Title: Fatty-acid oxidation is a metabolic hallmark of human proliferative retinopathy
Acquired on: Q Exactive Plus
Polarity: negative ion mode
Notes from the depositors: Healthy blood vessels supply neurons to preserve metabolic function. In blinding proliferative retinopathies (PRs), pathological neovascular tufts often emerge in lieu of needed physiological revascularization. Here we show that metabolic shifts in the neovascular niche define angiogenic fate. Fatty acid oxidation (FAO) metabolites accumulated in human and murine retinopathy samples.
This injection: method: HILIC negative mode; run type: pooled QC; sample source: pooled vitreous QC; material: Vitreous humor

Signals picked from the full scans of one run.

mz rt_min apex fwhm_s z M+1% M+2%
286.105 2.98 3.3e5 2 - - -
150.040 2.98 1.9e5 4 - - -
292.011 2.99 4.5e5 33 - - -
210.008 2.99 2.4e5 2 - - -
485.025 2.99 2.4e5 3 - - -
577.011 3.00 2.4e5 4 - - -
489.284 3.00 1.9e5 4 - - -
212.086 3.01 3.9e5 2 - - -
504.996 3.01 2.4e5 4 - - -
278.154 3.01 2.3e5 5 - - -
701.027 3.01 7.2e5 32 1 28 -
592.030 3.01 2.0e5 7 - - -
142.023 3.02 8.3e5 2 - - -
141.071 3.02 6.0e5 18 - - -
82.003 3.02 3.4e5 2 - - -
414.254 3.02 2.3e5 2 - - -
482.302 3.02 2.1e5 2 - - -
441.035 3.02 8.7e5 42 - - -
141.070 3.02 5.3e5 8 - - -
141.041 3.02 4.3e5 1 - - -
122.022 3.02 3.6e5 2 - - -
463.308 3.02 3.4e5 7 - - -
140.991 3.02 3.3e5 1 - - -
634.042 3.03 1.3e6 35 - - -
112.986 3.03 6.2e5 8 - - -
178.088 3.03 2.0e5 1 - - -
212.065 3.03 3.9e5 7 - - -
486.316 3.03 2.3e5 2 - - -
138.020 3.03 1.9e5 3 - - -
214.082 3.04 2.8e5 3 - - -
523.038 3.04 5.2e5 28 - - -
364.239 3.04 3.9e5 13 - - -
194.989 3.04 2.4e5 4 - - -
239.129 3.05 3.1e5 2 - - -
140.993 3.05 3.0e5 6 - - -
306.149 3.05 2.2e5 2 - - -
147.045 3.05 3.7e5 8 - - -
305.042 3.05 3.2e5 2 - - -
232.059 3.05 3.1e5 4 - - -
408.284 3.06 3.6e5 1 - - -
156.028 3.06 2.5e5 2 - - -
635.044 3.06 3.6e5 7 - - -
587.000 3.06 2.0e5 3 - - -
212.055 3.06 2.0e5 6 - - -
225.024 3.06 8.0e5 39 - - -
492.085 3.06 5.6e5 6 - - -
129.006 3.06 2.5e5 3 - - -
158.912 3.06 2.3e5 3 - - -
130.051 3.07 3.4e5 2 - - -
574.088 3.07 3.1e5 3 - - -
410.082 3.07 8.5e5 5 1 27 -
140.963 3.07 5.9e5 58 - - -
177.047 3.07 3.4e5 3 - - -
662.065 3.07 3.1e5 2 - - -
435.276 3.07 2.9e5 2 - - -
358.995 3.07 2.4e5 3 - - -
205.160 3.07 2.1e5 4 - - -
416.053 3.08 1.0e6 7 1 13 -
334.050 3.08 9.6e5 7 - - -
328.078 3.08 8.6e5 6 - - -
252.047 3.08 8.5e5 7 - - -
580.060 3.08 4.7e5 5 - - -
223.009 3.08 3.5e5 4 - - -
599.382 3.08 2.6e5 2 - - -
205.054 3.08 2.4e5 1 - - -
334.145 3.08 1.9e5 5 - - -
498.056 3.09 5.4e5 7 - - -
171.047 3.09 3.8e5 5 - - -
410.988 3.10 4.8e5 3 - - -
493.318 3.10 2.5e5 3 - - -
577.011 3.10 2.3e5 4 - - -
188.007 3.10 2.2e5 2 - - -
227.202 3.10 2.6e5 3 - - -
249.977 3.10 2.0e5 5 - - -
82.003 3.11 3.4e5 7 - - -
107.050 3.11 2.4e5 1 - - -
269.010 3.11 2.2e5 4 - - -
215.075 3.11 3.8e5 6 - - -
189.003 3.12 7.7e5 4 - - -
257.070 3.12 3.8e5 1 - - -
365.268 3.12 2.9e5 5 - - -
135.031 3.12 1.7e5 3 - - -
506.303 3.12 2.2e5 3 - - -
188.011 3.13 1.1e6 4 - - -
475.307 3.13 2.5e5 1 - - -
432.265 3.13 2.2e5 4 - - -
212.086 3.13 4.1e5 4 - - -
408.284 3.13 3.6e5 4 - - -
284.268 3.13 3.3e5 4 - - -
278.154 3.13 2.5e5 3 - - -
171.139 3.13 2.0e5 7 - - -
359.032 3.13 9.5e5 46 - - -
526.346 3.13 3.0e5 2 - - -
212.065 3.14 4.3e5 5 - - -
358.995 3.14 3.0e5 6 - - -
389.031 3.14 1.0e6 40 - - -
307.098 3.14 2.6e5 2 - - -
70.340 3.14 2.6e5 2 - - -
236.093 3.14 2.2e5 1 - - -
283.265 3.15 1.4e6 8 - - -
305.005 3.15 4.8e5 38 - - -
656.999 3.15 4.5e5 8 - - -
223.009 3.15 3.8e5 3 - - -
620.027 3.15 2.9e5 2 - - -
178.088 3.15 2.1e5 3 - - -
716.046 3.15 5.9e5 24 - - -
428.023 3.17 4.1e5 15 - - -
481.318 3.17 3.4e5 4 - - -
235.112 3.17 3.7e5 8 - - -
203.002 3.17 3.0e5 3 - - -
70.340 3.17 2.0e5 3 - - -
717.048 3.17 1.7e5 6 - - -
307.028 3.17 1.1e6 40 - - -
177.047 3.17 2.9e5 4 - - -
442.271 3.17 2.5e5 2 - - -
619.023 3.18 1.3e6 35 - - -
195.051 3.18 3.5e5 2 - - -
739.003 3.18 3.2e5 5 - - -
510.025 3.18 2.8e5 3 - - -
337.237 3.18 4.1e5 4 - - -
286.105 3.18 3.7e5 3 - - -
471.035 3.19 6.9e5 37 - - -
212.065 3.19 4.2e5 5 - - -
281.249 3.19 2.9e5 5 - - -
499.329 3.19 3.5e5 5 - - -
257.070 3.19 3.2e5 2 - - -
605.042 3.19 2.6e5 2 - - -
141.035 3.20 3.9e5 5 - - -
140.997 3.20 3.6e5 1 - - -
83.011 3.20 2.5e5 2 - - -
253.021 3.20 1.8e5 3 - - -
435.276 3.21 2.7e5 2 - - -
119.035 3.21 2.2e5 3 - - -
504.997 3.21 1.9e5 5 - - -
649.033 3.21 3.9e5 4 - - -
425.291 3.22 4.9e5 5 - - -
70.340 3.22 1.8e5 10 - - -
209.074 3.22 3.0e5 3 - - -
554.372 3.22 1.9e5 1 - - -
440.998 3.23 2.1e5 4 - - -
475.307 3.23 1.7e5 1 - - -
493.318 3.23 2.0e5 2 - - -
171.028 3.23 1.9e5 7 - - -
243.160 3.24 4.6e5 5 - - -
214.079 3.24 2.2e5 1 - - -
82.003 3.24 3.6e5 2 - - -
136.992 3.24 3.0e5 3 - - -
277.145 3.24 5.2e5 8 - - -
212.086 3.24 3.8e5 1 - - -
140.993 3.24 3.1e5 9 - - -
141.028 3.25 7.8e5 11 - - -
173.987 3.25 5.1e5 6 - - -
212.064 3.25 3.6e5 3 - - -
214.081 3.25 3.1e5 2 - - -
271.062 3.25 3.0e5 2 - - -
154.947 3.25 2.0e5 2 - - -
456.018 3.25 4.4e5 7 - - -
358.995 3.25 3.3e5 3 - - -
207.065 3.25 2.7e5 3 - - -
605.004 3.25 1.8e5 3 - - -
177.047 3.26 3.0e5 3 - - -
537.017 3.27 1.8e6 40 - - -
509.022 3.27 1.8e6 44 1 18 -
591.026 3.27 1.1e6 37 - - -
495.007 3.27 3.4e5 4 - - -
82.003 3.27 2.8e5 2 - - -
448.261 3.27 2.1e5 4 - - -
223.009 3.27 3.5e5 2 - - -
249.977 3.27 2.7e5 4 - - -
317.021 3.27 2.5e5 2 - - -
257.070 3.27 2.3e5 1 - - -
141.026 3.27 1.2e6 19 - - -
174.059 3.27 3.9e5 6 - - -
171.139 3.27 2.5e5 3 - - -
227.202 3.27 2.3e5 7 - - -
203.083 3.28 1.7e6 6 - - -
339.050 3.28 2.9e5 3 - - -
554.373 3.28 2.4e5 3 - - -
293.062 3.28 1.8e5 4 - - -
574.995 3.29 4.6e5 14 - - -
635.043 3.29 3.4e5 5 - - -
285.086 3.29 6.4e5 6 - - -
223.032 3.29 3.6e5 2 - - -
220.065 3.29 2.2e5 4 - - -
211.059 3.30 1.2e6 9 - - -
508.318 3.30 2.9e5 2 - - -
212.065 3.31 4.0e5 6 - - -
214.082 3.31 2.8e5 2 - - -
82.003 3.31 3.3e5 1 - - -
110.976 3.31 3.1e5 1 - - -
538.020 3.31 3.0e5 6 - - -
179.056 3.31 2.9e5 9 - - -
506.302 3.32 2.2e5 6 - - -
270.102 3.32 1.9e5 7 - - -
128.005 3.32 9.2e5 74 - - -
161.987 3.33 3.1e5 3 - - -
130.088 3.33 4.2e5 4 - - -
126.997 3.33 1.7e5 2 - - -
495.007 3.34 2.9e5 6 - - -
475.307 3.34 2.2e5 3 - - -
